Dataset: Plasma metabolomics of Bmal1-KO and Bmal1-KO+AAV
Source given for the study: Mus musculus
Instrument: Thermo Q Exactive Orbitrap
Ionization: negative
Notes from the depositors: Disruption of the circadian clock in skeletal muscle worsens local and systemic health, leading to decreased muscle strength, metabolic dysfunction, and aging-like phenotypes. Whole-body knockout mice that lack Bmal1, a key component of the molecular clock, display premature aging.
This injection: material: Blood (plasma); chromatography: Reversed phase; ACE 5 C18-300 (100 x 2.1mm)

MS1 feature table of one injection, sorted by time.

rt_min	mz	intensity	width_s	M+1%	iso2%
7.68	204.030	2.0e5	3	17	-
7.68	333.095	2.0e5	2	16	-
7.68	179.046	1.5e5	2	9	-
7.68	293.063	1.8e5	3	12	-
7.68	190.054	1.7e5	3	-	-
7.68	271.020	9.8e4	2	6	-
7.69	317.025	5.4e5	2	13	-
7.69	163.040	3.1e5	2	8	-
7.69	239.009	2.7e5	3	11	30
7.69	266.028	2.4e5	2	12	-
7.69	135.045	2.3e5	2	-	-
7.69	363.108	1.9e5	2	19	-
7.69	311.008	1.7e5	2	10	-
7.69	293.124	4.5e5	2	13	4
7.69	282.989	7.0e5	3	10	3
7.70	343.066	1.2e5	2	16	-
7.70	355.079	1.0e5	2	-	-
7.71	227.103	1.0e5	2	10	-
7.71	195.114	2.0e5	2	11	-
7.71	123.045	1.4e5	2	-	-
7.71	219.027	1.2e5	3	10	-
7.72	189.113	1.1e5	2	11	-
7.73	248.960	2.0e5	24	6	-
7.73	411.126	1.8e5	2	18	-
7.73	216.981	1.2e5	3	9	-
7.74	208.061	1.4e5	3	-	-
7.75	220.064	2.6e5	2	9	4
7.75	361.114	3.6e5	3	18	3
7.76	203.092	9.5e4	3	-	-
7.77	146.938	3.6e5	3	-	-
7.77	285.134	2.5e5	3	17	-
7.77	102.956	1.8e5	7	-	-
7.77	249.007	1.0e5	3	10	-
7.77	132.868	8.9e4	7	-	-
7.77	252.978	1.1e5	3	9	-
7.78	242.943	1.3e5	26	5	-
7.78	144.045	1.1e5	2	-	-
7.79	177.053	5.2e5	2	8	-
7.79	245.040	1.4e5	2	-	-
7.80	290.064	3.3e5	2	14	-
7.80	221.079	1.9e5	1	-	-
7.80	194.043	1.1e5	1	-	-
7.80	109.066	5.0e5	2	7	-
7.81	254.012	5.8e5	2	11	4
7.81	342.076	2.4e5	2	20	-
7.81	215.997	2.1e5	3	11	-
7.81	199.059	1.9e5	4	-	-
7.81	258.043	1.2e5	2	-	-
7.81	256.080	1.1e5	2	-	-
7.81	175.984	2.2e5	2	-	-
7.81	282.989	1.8e5	2	7	-
7.81	234.080	1.8e5	2	13	-
7.81	336.058	1.4e5	2	33	-
7.81	196.061	1.4e5	2	-	-
7.81	139.022	9.9e4	1	-	-
7.81	227.001	9.1e4	2	-	-
7.81	264.060	3.8e5	4	-	-
7.81	451.166	2.8e5	3	28	-
7.81	338.091	2.3e5	2	12	-
7.81	291.018	1.4e5	2	-	-
7.81	664.280	1.2e5	2	42	-
7.81	266.057	1.1e5	4	-	-
7.81	75.030	1.0e5	1	-	-
7.81	163.040	9.0e4	2	-	-
7.81	175.061	8.7e4	2	-	-
7.82	306.101	4.2e5	2	15	-
7.82	437.198	1.6e5	2	-	-
7.82	143.035	1.5e5	4	-	-
7.82	170.082	2.4e5	3	-	-
7.82	503.179	1.7e5	3	51	-
7.82	293.124	7.8e5	3	12	-
7.82	252.107	5.0e5	3	-	-
7.82	272.059	3.7e5	2	16	-
7.82	448.147	3.7e5	3	31	-
7.82	434.181	3.1e5	3	-	-
7.82	500.160	2.9e5	4	32	-
7.82	217.061	2.7e5	3	-	-
7.82	220.081	2.6e5	3	27	-
7.82	235.072	1.6e5	2	-	-
7.82	405.144	1.6e5	2	-	-
7.82	214.108	1.6e5	2	-	-
7.82	186.077	1.1e5	3	-	-
7.82	358.186	3.0e5	2	-	-
7.82	142.066	2.0e5	2	-	-
7.82	246.992	2.0e5	3	-	-
7.82	228.088	1.6e5	2	-	-
7.82	162.111	1.6e5	2	-	-
7.82	74.024	1.5e5	1	-	-
7.82	662.267	1.4e5	3	-	-
7.82	494.143	1.4e5	3	-	-
7.82	250.092	1.4e5	2	-	-
7.82	212.001	1.3e5	3	-	-
7.82	238.090	1.2e5	2	-	-
7.82	243.123	1.2e5	2	-	-
7.82	90.027	1.1e5	27	-	-
7.82	655.236	1.1e5	2	-	-
7.82	187.061	1.0e5	4	-	-
7.83	275.022	3.7e5	4	-	-
7.83	247.028	2.4e5	2	-	-
7.83	88.987	2.2e5	11	-	-
